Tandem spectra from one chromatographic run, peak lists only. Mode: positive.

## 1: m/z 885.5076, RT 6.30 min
m/e, Int.
120.0839, 11
126.0906, 11
129.1038, 21
155.0704, 22
159.0617, 11
173.1276, 11
180.1024, 17
181.0467, 11
187.0846, 13
205.1131, 15
229.1545, 16
263.1014, 16
293.0963, 11
301.1514, 11
306.1391, 11
343.1695, 12
456.1567, 11
468.2526, 21
490.2986, 14
547.1710, 11
548.1757, 11
583.8524, 11
591.3072, 20
596.7853, 11
599.0405, 11
608.2581, 11
624.2980, 11
646.2235, 11
758.3973, 12
758.7640, 13
760.4161, 22
761.4681, 11
794.9002, 13
882.7269, 16
883.4848, 19
885.5042, 100

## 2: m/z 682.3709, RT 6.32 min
m/e, Int.
104.0526, 21
112.0829, 15
113.0749, 19
129.1023, 85
136.0756, 100
157.0993, 17
167.1131, 17
169.1339, 20
180.1043, 22
185.1272, 17
187.1402, 16
194.1208, 19
199.1811, 16
217.1342, 15
225.1750, 15
229.1435, 16
233.0963, 15
253.1618, 27
260.1412, 17
269.1259, 16
270.1931, 16
343.2090, 16
356.1409, 15
457.2744, 16
469.7934, 17
498.3001, 30
500.3160, 15
505.7844, 15
524.2449, 18
574.2102, 18
621.3474, 17
625.2994, 30
670.3670, 98
670.8730, 48
671.3585, 28
671.8698, 18

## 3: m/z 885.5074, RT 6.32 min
m/e, Int.
155.0709, 11
159.0685, 8
173.0834, 9
177.0521, 12
180.0998, 19
183.1541, 8
185.1325, 9
200.0927, 10
201.1292, 9
211.0693, 9
228.1668, 9
230.1515, 9
244.1326, 10
285.1144, 8
343.1566, 8
344.1669, 13
367.1166, 8
421.0788, 8
468.2430, 10
473.3186, 8
502.1749, 9
511.0064, 8
517.2441, 8
527.2604, 8
542.0135, 10
551.2245, 9
595.3647, 9
630.7272, 8
646.5301, 8
659.7991, 11
664.8380, 9
670.8889, 8
742.3088, 8
760.4208, 21
883.4750, 16
885.5071, 100

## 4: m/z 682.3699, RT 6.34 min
m/e, Int.
104.0550, 27
115.0930, 19
129.1015, 100
136.0761, 69
137.0797, 18
155.0659, 17
185.1271, 14
199.1784, 26
200.1884, 15
201.1243, 17
203.0997, 20
214.0958, 16
217.1406, 18
226.1244, 14
227.1723, 17
229.1290, 17
229.1595, 18
233.1076, 14
242.1813, 15
245.1272, 18
253.1675, 22
270.1468, 17
290.1673, 16
303.1652, 19
326.1444, 16
360.1838, 15
378.1729, 18
395.1985, 15
481.2810, 19
498.3032, 18
612.8494, 19
625.2872, 23
626.2962, 21
670.3741, 52
670.8595, 31
671.3798, 27

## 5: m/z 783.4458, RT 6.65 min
m/e, Int.
110.0734, 18
113.0567, 18
124.0791, 18
129.1026, 21
131.0614, 22
133.0880, 28
155.0977, 30
167.0668, 20
173.1239, 20
177.1081, 36
180.0974, 19
191.1120, 25
192.1452, 18
207.1088, 23
215.1375, 18
229.1158, 26
243.1340, 18
316.1959, 100
316.2856, 18
317.1931, 25
331.2182, 22
334.2104, 23
343.1259, 20
345.1710, 22
349.1705, 92
350.1734, 29
355.0918, 23
360.1823, 34
467.2415, 26
473.0772, 18
491.2760, 55
585.2079, 20
595.3388, 26
595.6259, 18
735.8011, 20
780.4863, 18

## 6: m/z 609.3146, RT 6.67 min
m/e, Int.
150.0894, 17
151.0724, 7
166.0824, 27
168.0988, 27
175.9689, 13
177.1088, 10
180.0956, 16
195.0769, 8
222.0878, 10
240.1028, 8
275.1740, 12
289.1430, 7
293.1786, 28
294.1509, 10
300.0828, 8
301.1491, 18
317.1429, 37
317.2088, 9
318.1469, 22
319.1393, 8
331.1548, 36
332.1600, 12
347.1600, 8
373.1370, 7
411.2062, 8
424.2087, 8
457.7599, 7
466.2229, 7
468.2466, 10
484.2337, 100
485.2357, 37
486.2426, 12
512.2429, 8
520.2911, 9
564.6097, 8
588.2939, 8

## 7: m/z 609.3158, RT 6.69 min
m/e, Int.
129.1002, 11
133.0838, 11
144.0747, 11
150.0893, 8
163.0802, 8
166.0848, 9
168.0971, 24
174.0598, 8
177.1087, 14
180.0662, 12
180.0981, 10
188.0966, 10
189.0365, 11
275.1689, 8
277.2263, 8
293.1791, 11
294.1829, 10
299.1339, 13
301.1485, 10
316.2040, 10
317.1413, 31
318.1457, 11
331.1599, 25
332.1593, 23
343.1444, 16
343.1832, 8
405.1928, 8
435.2424, 9
468.2432, 10
484.2299, 100
485.2346, 44
486.2354, 24
527.3586, 9
581.3860, 8
594.3177, 9
609.3089, 20

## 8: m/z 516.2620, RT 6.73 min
m/e, Int.
152.1032, 27
155.0386, 11
196.0850, 12
206.1141, 12
211.1065, 11
221.1111, 12
227.1069, 16
270.2117, 11
271.1067, 14
272.0445, 11
279.0593, 11
286.1700, 11
299.1279, 16
301.1480, 15
311.1748, 11
323.2087, 12
327.1372, 14
334.2435, 12
344.1680, 17
345.1369, 95
345.7665, 11
346.1411, 37
347.1481, 14
355.2072, 12
359.1524, 100
360.1555, 19
367.6508, 11
382.1404, 13
383.0229, 11
436.1483, 12
455.2195, 13
458.2291, 11
469.2030, 18
470.2106, 16
484.2310, 63
485.2229, 25

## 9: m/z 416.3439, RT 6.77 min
m/e, Int.
88.9334, 13
105.0722, 12
121.0641, 18
124.1099, 18
131.0876, 13
135.1121, 20
138.0506, 13
158.1000, 20
159.0766, 13
161.1291, 48
175.9477, 12
201.1552, 12
217.1138, 12
224.1065, 21
225.1582, 19
230.1178, 64
231.1750, 12
232.1129, 13
242.0717, 17
242.1166, 26
252.1145, 13
255.2077, 15
256.2076, 18
257.1120, 12
269.1951, 12
273.2208, 29
288.1207, 28
300.1658, 16
325.1845, 12
358.7000, 13
397.2707, 13
397.3024, 15
398.3258, 16
399.3286, 13
407.3896, 12
416.3432, 100

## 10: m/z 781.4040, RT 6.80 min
m/e, Int.
120.0763, 18
121.0796, 10
121.1015, 11
133.0850, 11
139.0381, 10
146.0984, 14
155.0743, 10
166.0858, 13
169.0639, 10
177.0510, 16
182.1744, 10
187.1074, 12
210.0974, 10
215.1367, 13
224.1396, 9
229.1492, 100
230.1579, 18
242.1494, 10
266.1401, 10
316.1988, 14
349.1750, 30
355.0944, 10
356.1414, 16
373.2085, 10
423.0932, 10
430.1136, 10
430.8477, 10
470.1980, 16
470.2538, 12
512.2886, 11
537.0827, 10
547.6556, 10
593.2976, 10
691.7137, 10
715.2953, 10
717.2957, 10

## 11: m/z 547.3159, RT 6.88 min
m/e, Int.
126.0874, 3
255.1429, 44
256.1464, 7
271.1343, 3
313.1510, 4
363.2185, 4
422.2357, 100
423.2398, 22
424.2452, 4
547.3170, 20

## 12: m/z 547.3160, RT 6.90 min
m/e, Int.
133.0832, 3
159.0852, 3
255.1432, 47
256.1468, 7
272.1452, 4
422.2338, 100
422.2908, 5
423.2375, 30
424.2433, 9
547.3159, 14

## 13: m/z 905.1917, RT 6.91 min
m/e, Int.
110.0705, 11
120.0788, 16
126.0550, 8
169.1799, 8
169.9305, 8
178.0527, 8
195.0739, 8
199.1370, 7
199.1763, 10
204.0858, 16
209.0755, 8
212.0962, 12
214.7875, 7
215.1338, 100
216.1343, 17
259.0983, 9
285.1456, 10
292.0578, 7
302.1664, 26
325.1822, 20
332.2118, 7
337.1390, 7
341.1518, 9
399.1469, 8
439.2550, 9
456.0745, 8
526.1240, 8
559.0355, 8
597.2998, 9
606.2768, 9
622.8431, 10
680.7466, 8
730.2999, 8
734.8298, 8
794.8644, 8
802.0538, 8

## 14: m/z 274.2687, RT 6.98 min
m/e, Int.
106.1077, 11
107.0887, 19
109.0994, 15
111.0828, 13
113.9608, 12
115.0583, 11
138.0553, 12
141.0586, 11
142.0779, 10
145.0621, 11
147.1162, 13
150.0747, 11
152.9418, 22
154.0232, 10
157.0201, 11
158.0702, 10
161.0986, 10
169.0792, 11
172.0567, 10
183.0686, 11
187.1005, 10
189.0141, 11
196.0775, 12
206.9765, 11
208.1196, 10
211.1067, 12
213.2406, 15
216.0654, 13
218.1214, 10
227.0861, 17
230.2413, 18
231.1569, 13
246.0621, 15
250.1259, 10
256.2574, 21
274.2664, 100

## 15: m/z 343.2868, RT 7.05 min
m/e, Int.
95.0831, 3
107.0860, 3
109.0537, 3
160.9901, 3
165.1629, 5
166.1890, 3
183.1700, 12
185.0831, 3
240.2262, 100
241.2307, 14
242.2333, 6
244.0767, 3
251.0760, 4
281.8990, 4
292.0101, 3
297.1548, 4
300.1467, 3

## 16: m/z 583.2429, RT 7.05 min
m/e, Int.
99.0454, 5
134.0605, 6
136.0757, 5
155.0674, 12
198.1173, 5
227.1093, 8
236.0450, 5
240.1202, 5
242.0840, 6
243.1138, 7
255.1354, 6
266.1040, 5
267.1166, 5
271.0976, 5
283.1005, 7
287.1057, 5
297.0691, 5
297.1160, 100
298.1185, 22
299.1304, 14
299.1695, 8
317.2155, 5
323.1195, 9
404.1981, 6
417.1943, 5
419.2253, 7
429.1982, 5
448.1413, 6
451.1973, 7
479.3530, 5
510.2161, 7
516.1818, 5
523.2396, 7
540.2695, 5
574.4663, 5
583.2378, 69

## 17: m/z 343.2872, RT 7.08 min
m/e, Int.
95.0824, 9
95.0987, 11
110.0738, 10
116.9895, 10
121.1056, 12
140.9806, 10
148.9833, 9
154.0527, 11
159.9678, 9
161.0658, 10
161.9170, 9
163.0496, 11
166.9355, 14
174.0675, 10
194.0065, 9
199.1510, 9
204.1044, 12
205.0454, 9
206.0999, 11
206.9311, 11
212.0058, 9
225.0597, 11
227.0531, 9
228.0365, 9
228.1934, 11
229.0883, 9
236.2527, 10
240.2279, 100
241.0923, 11
241.1262, 9
241.2357, 15
265.9937, 9
281.0886, 9
283.1201, 13
325.2418, 9
330.1353, 10

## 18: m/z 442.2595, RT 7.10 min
m/e, Int.
92.9938, 15
127.8376, 20
138.0890, 31
140.1035, 44
150.0887, 15
180.0869, 25
180.1045, 16
181.0490, 18
181.1046, 16
226.1464, 18
229.1233, 20
241.1316, 38
242.1356, 22
243.1474, 18
249.0706, 21
251.1214, 30
256.1551, 17
257.1577, 31
280.8219, 18
285.1587, 51
287.1300, 25
287.1541, 16
288.1574, 16
299.1316, 17
301.1456, 75
302.1506, 78
303.1605, 17
303.7007, 18
309.0831, 16
315.1620, 70
316.1678, 32
317.1800, 99
350.0562, 15
425.2252, 20
427.2390, 17
442.2590, 100

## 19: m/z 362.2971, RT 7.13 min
m/e, Int.
91.0566, 15
107.0474, 8
121.0574, 8
133.0313, 8
136.9131, 9
153.0328, 8
167.0740, 9
171.9548, 7
177.0433, 9
185.0485, 12
206.0083, 9
224.9878, 8
237.0474, 17
239.1238, 7
240.1084, 7
243.1456, 9
249.1268, 10
256.2200, 8
257.0805, 8
267.0740, 8
267.2430, 10
270.2344, 77
275.1247, 10
281.0715, 8
283.0525, 8
283.0913, 8
283.2050, 10
285.0868, 15
304.1049, 12
316.1928, 7
328.1551, 7
331.1998, 7
343.2132, 7
343.2648, 8
360.3351, 8
362.2993, 100

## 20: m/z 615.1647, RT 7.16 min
m/e, Int.
95.0853, 13
138.0834, 13
147.0488, 13
148.0739, 14
156.1074, 13
162.0336, 13
165.1607, 12
166.0856, 22
169.1129, 12
187.1333, 17
192.0928, 13
197.1255, 14
210.1203, 12
244.1278, 17
258.0597, 12
259.1177, 13
272.1531, 13
275.1673, 14
293.1154, 12
316.1935, 12
317.1556, 12
337.1612, 12
369.0513, 12
385.9662, 12
408.7551, 14
409.1168, 15
431.2035, 12
454.6902, 13
501.2490, 14
556.1603, 22
567.2311, 12
577.3672, 13
585.2123, 13
601.2974, 14
613.3237, 14
615.1675, 100

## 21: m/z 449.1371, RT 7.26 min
m/e, Int.
95.0929, 9
109.1035, 7
124.0781, 7
136.0796, 8
139.0942, 7
160.0731, 10
161.0658, 7
161.1238, 7
163.0134, 8
170.0705, 7
175.0089, 16
183.0202, 7
196.0941, 8
201.0574, 7
213.1613, 11
219.1353, 7
227.0429, 9
231.0746, 9
239.0319, 10
241.0059, 7
245.1960, 8
255.1365, 8
260.9872, 12
295.3006, 7
303.0465, 8
306.1878, 10
309.1581, 8
331.2083, 8
337.0168, 100
338.0202, 14
366.9081, 8
389.2124, 11
393.0769, 63
393.1452, 7
394.0780, 19
447.3333, 7

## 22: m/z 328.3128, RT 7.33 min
m/e, Int.
91.0547, 6
98.9854, 7
109.1015, 8
110.0733, 6
137.0599, 8
149.0489, 6
149.1290, 7
151.0576, 7
155.0313, 6
166.1251, 6
167.0949, 6
167.1360, 7
171.1116, 6
173.0098, 7
177.0331, 7
182.0937, 6
183.0606, 6
185.0535, 6
186.2173, 11
188.1645, 34
193.0140, 6
207.0800, 6
217.8602, 6
223.2327, 8
226.1556, 6
228.1087, 10
229.1246, 6
239.0905, 6
245.8915, 6
246.0715, 7
260.0720, 7
260.1522, 7
266.2177, 7
285.1054, 7
313.9882, 7
328.3133, 100

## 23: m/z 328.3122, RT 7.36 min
m/e, Int.
97.1079, 10
107.0827, 10
130.0816, 10
133.0638, 10
150.9748, 12
153.8976, 12
158.0132, 10
166.0817, 11
167.0874, 12
170.1575, 12
173.1140, 10
173.9997, 10
177.1232, 11
178.1246, 11
181.1040, 10
186.2101, 17
188.1027, 11
188.1662, 29
192.1068, 11
193.0306, 11
208.1027, 10
214.0864, 11
216.1768, 10
223.0221, 15
229.0106, 10
229.0347, 11
245.0688, 11
246.9863, 10
255.0005, 12
259.0060, 12
260.8936, 11
263.8913, 12
299.1427, 12
301.1158, 10
310.2994, 15
328.3117, 100

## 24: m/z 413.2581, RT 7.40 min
m/e, Int.
105.0663, 15
109.0623, 14
136.0614, 13
145.1008, 14
147.1166, 21
152.0662, 15
155.0663, 18
159.0820, 13
159.1090, 20
161.1257, 20
169.0124, 16
169.0796, 15
180.0186, 13
191.1135, 14
197.1510, 14
198.0228, 13
198.9833, 14
205.1107, 16
209.9565, 16
215.1699, 16
232.7893, 15
241.0189, 14
253.0903, 13
256.2095, 16
263.0236, 15
273.0308, 19
281.0361, 17
285.0893, 14
303.0404, 14
313.2050, 16
316.6608, 13
327.1634, 14
337.2020, 15
359.2395, 16
397.2983, 15
413.2581, 100

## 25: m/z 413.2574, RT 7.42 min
m/e, Int.
95.0893, 7
107.0457, 6
109.1017, 6
133.0661, 6
135.1216, 6
146.0552, 6
147.0670, 6
147.1141, 7
156.0753, 8
164.1483, 6
170.0527, 6
173.1591, 6
175.1399, 7
197.1872, 7
234.1547, 6
236.0974, 6
241.8465, 6
243.0973, 7
253.1876, 11
271.0885, 7
271.2164, 7
273.0789, 7
274.0352, 8
287.1468, 7
293.2145, 7
295.1988, 7
307.1485, 7
307.2729, 7
309.2202, 7
315.2262, 6
345.0914, 7
351.2966, 6
353.1694, 9
411.2548, 8
411.3377, 8
413.2575, 100

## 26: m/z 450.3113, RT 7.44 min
m/e, Int.
91.0529, 14
132.0841, 15
135.1152, 21
145.0977, 18
158.0788, 16
159.1138, 15
173.1327, 23
175.1463, 16
177.1228, 16
177.1606, 16
185.1295, 18
187.1435, 23
199.1440, 19
203.1397, 15
211.1442, 17
215.1722, 43
217.1554, 17
224.1284, 19
227.1764, 15
229.1522, 36
230.1578, 17
234.0613, 14
243.1715, 18
243.1990, 17
252.1533, 16
278.1675, 16
295.2340, 18
304.1845, 17
321.2515, 54
322.2499, 17
337.0129, 25
339.2610, 51
340.2651, 15
393.0734, 26
414.2917, 100
415.2945, 25

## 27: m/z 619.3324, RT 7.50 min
m/e, Int.
96.8787, 10
148.0683, 19
155.0586, 10
184.0746, 13
202.0798, 74
203.0832, 19
216.9664, 11
247.9522, 11
286.1267, 14
288.9310, 10
313.1461, 15
315.1608, 100
316.1598, 25
317.1689, 18
321.1906, 11
327.1609, 36
328.1740, 12
328.2891, 10
333.9388, 11
337.2195, 16
361.1755, 10
405.1142, 11
418.2007, 10
437.1734, 11
455.9735, 14
462.2105, 11
475.9936, 14
477.9797, 30
500.2303, 11
539.9960, 21
540.9963, 16
549.2425, 11
551.3641, 11
558.0055, 14
583.3624, 11
619.3351, 24

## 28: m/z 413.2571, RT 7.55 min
m/e, Int.
112.9886, 3
119.0851, 11
120.0894, 3
121.0993, 5
125.0080, 3
125.0628, 3
130.0856, 3
131.0941, 3
135.0378, 3
135.0725, 3
145.1018, 3
146.9640, 3
169.1718, 3
181.0941, 3
182.1093, 4
187.1475, 5
189.1202, 8
201.1700, 4
209.0779, 3
211.9850, 3
242.1206, 3
250.0812, 4
253.1934, 3
256.1243, 3
262.7322, 3
263.2093, 3
271.2187, 7
272.1654, 3
275.1942, 5
288.1231, 3
329.0557, 3
343.2092, 3
357.2656, 4
397.2182, 3
411.2411, 3
413.2559, 100

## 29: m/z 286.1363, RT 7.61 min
m/e, Int.
97.9872, 9
109.0952, 8
112.0971, 9
115.0540, 19
116.0545, 9
121.1056, 9
135.0397, 27
136.0424, 9
137.0621, 9
143.0466, 32
145.1602, 8
147.9709, 8
149.1289, 10
150.0927, 9
156.0873, 10
159.0390, 12
161.8943, 8
163.0851, 8
165.1069, 9
171.0401, 11
173.0878, 9
175.0576, 8
193.0635, 8
199.0809, 9
200.1228, 8
201.0506, 100
202.0533, 11
202.1722, 14
205.0910, 9
214.0802, 8
216.0653, 13
227.0321, 9
234.0367, 8
237.9361, 8
244.0301, 8
286.1391, 9

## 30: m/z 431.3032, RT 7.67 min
m/e, Int.
105.0655, 15
107.0833, 35
110.9611, 14
119.0839, 100
120.0883, 14
133.0621, 43
135.0742, 19
135.1142, 14
137.0438, 32
143.0861, 16
156.0741, 16
159.1115, 14
160.0757, 16
161.0101, 16
161.0580, 15
170.9164, 14
175.1171, 15
183.1248, 14
203.1908, 15
204.1240, 14
208.1422, 15
211.1497, 19
215.1770, 14
217.1504, 22
222.0933, 14
241.1846, 20
257.2064, 23
258.1496, 15
264.8859, 16
272.1802, 14
310.1426, 14
321.1284, 17
331.2199, 21
337.2517, 14
413.2959, 43
415.3122, 17

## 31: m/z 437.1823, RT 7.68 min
m/e, Int.
75.0099, 5
97.0996, 5
107.0825, 8
110.0683, 6
111.9833, 6
119.0864, 5
121.0983, 7
135.1133, 6
145.1003, 8
149.0890, 5
161.0532, 5
161.1293, 6
166.0814, 9
168.0983, 5
173.1273, 5
175.1466, 7
177.0779, 6
191.1384, 6
193.1574, 5
203.1702, 5
224.9196, 5
231.1741, 6
235.1723, 6
236.2954, 6
239.1250, 6
251.1705, 6
261.0986, 5
273.2138, 10
303.1133, 7
312.1837, 5
330.1100, 5
336.9856, 5
340.6591, 6
379.0924, 5
418.3182, 7
437.1819, 100

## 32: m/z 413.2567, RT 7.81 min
m/e, Int.
91.0532, 8
95.0853, 8
98.9821, 7
107.0860, 15
113.0629, 6
115.0483, 7
117.0723, 6
119.0844, 100
120.0860, 10
121.0970, 8
123.0780, 6
123.1153, 10
133.0972, 9
135.0776, 13
135.1128, 9
145.0996, 7
147.1101, 7
148.0750, 6
155.0065, 11
159.1143, 6
161.1271, 13
165.9253, 5
187.1480, 10
215.1711, 9
221.1593, 6
247.1662, 6
249.8526, 5
257.2811, 5
269.2131, 7
298.1770, 5
299.1457, 6
321.2466, 8
357.2716, 20
397.3049, 6
411.2404, 11
413.2557, 58

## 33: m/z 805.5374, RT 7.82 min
m/e, Int.
159.0884, 3
338.2460, 3
371.2148, 3
411.2458, 8
412.2381, 4
413.2564, 100
414.2636, 34
415.2716, 27
417.2923, 3
431.2699, 6
437.1827, 13

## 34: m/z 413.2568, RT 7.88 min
m/e, Int.
95.0890, 1
107.0826, 2
111.0440, 1
115.0455, 1
119.0832, 13
135.0785, 3
135.1148, 1
147.1123, 2
156.0078, 1
157.0963, 2
159.1144, 1
161.1300, 2
173.1328, 1
185.1280, 2
191.1971, 1
214.1615, 2
229.1514, 1
235.2363, 1
239.0810, 1
248.9921, 1
249.1333, 1
295.1912, 1
295.3039, 1
303.7014, 1
307.1676, 1
347.0355, 1
355.2514, 1
357.2683, 2
368.1617, 1
393.2399, 1
393.2712, 1
396.2133, 1
399.1665, 1
403.1622, 1
411.2060, 2
413.2572, 100

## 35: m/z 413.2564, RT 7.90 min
m/e, Int.
85.0900, 2
102.0440, 2
107.0839, 4
111.0407, 1
117.0667, 1
119.0832, 23
120.0870, 3
123.0811, 2
123.9083, 2
131.0806, 4
133.0610, 3
133.1017, 2
135.0777, 4
143.1173, 2
145.0942, 2
149.1238, 2
155.0031, 3
163.0316, 2
199.1429, 2
206.0831, 1
210.0420, 2
215.1321, 2
216.1732, 3
224.1717, 2
241.2339, 2
242.1548, 2
274.1367, 2
342.2454, 1
355.2581, 2
355.3156, 2
371.1996, 3
380.8355, 2
381.3089, 2
410.1780, 2
411.1707, 2
413.2573, 100

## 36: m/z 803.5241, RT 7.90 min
m/e, Int.
409.1666, 13
410.1687, 10
413.2576, 100
414.2596, 32
415.2628, 4
431.2676, 4

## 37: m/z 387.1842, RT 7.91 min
m/e, Int.
101.0566, 3
121.1004, 3
145.0980, 6
147.1142, 5
159.1156, 4
175.0110, 100
176.0143, 7
187.1401, 5
193.1158, 3
199.1427, 4
201.1579, 10
213.1573, 4
227.0403, 13
231.0705, 18
275.0631, 20
276.0624, 6
277.0620, 3
301.1139, 4
309.2495, 11
325.2436, 4
331.1212, 58
332.1270, 8
353.2405, 3
355.2579, 5
387.1808, 4

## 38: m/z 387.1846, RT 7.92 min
m/e, Int.
101.0614, 4
119.0825, 4
133.0994, 4
145.0969, 9
147.1139, 5
149.1319, 3
159.1145, 4
175.0113, 100
176.0139, 8
181.0217, 4
193.0232, 9
199.0316, 3
199.1431, 5
213.1598, 4
215.1758, 9
227.0443, 7
231.0721, 19
231.1119, 4
232.0787, 4
243.1676, 3
275.0607, 24
301.1255, 4
309.2482, 6
325.2526, 4
331.1213, 46
332.1263, 6
333.1226, 4
355.2570, 8
387.1848, 4

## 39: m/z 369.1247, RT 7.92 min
m/e, Int.
117.0311, 18
118.0352, 4
134.0328, 4
136.0498, 7
137.0567, 15
145.0262, 66
146.0293, 12
149.0581, 10
151.0367, 4
151.0741, 8
161.0562, 20
177.0510, 100
178.0534, 15
219.0598, 4
221.0515, 6
225.0853, 7
253.0785, 20
254.0821, 6
285.1047, 27
286.1115, 8

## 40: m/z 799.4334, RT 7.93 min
m/e, Int.
121.0969, 5
285.1037, 5
309.2521, 7
310.2465, 4
331.1283, 3
355.2532, 16
356.2589, 3
373.2648, 18
374.2677, 7
375.2695, 4
387.1903, 6
391.2759, 16
392.2776, 5
409.1652, 100
409.2455, 5
410.1666, 20
411.2337, 4
413.2574, 88
414.2615, 7
429.2241, 3
566.2302, 3
797.3414, 3

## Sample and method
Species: Homo sapiens
MS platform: maXis
Study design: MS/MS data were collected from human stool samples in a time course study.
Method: maXis instrument, MS/MS
Material: stool
Project: Human Stool Study from Human Stool
Accession: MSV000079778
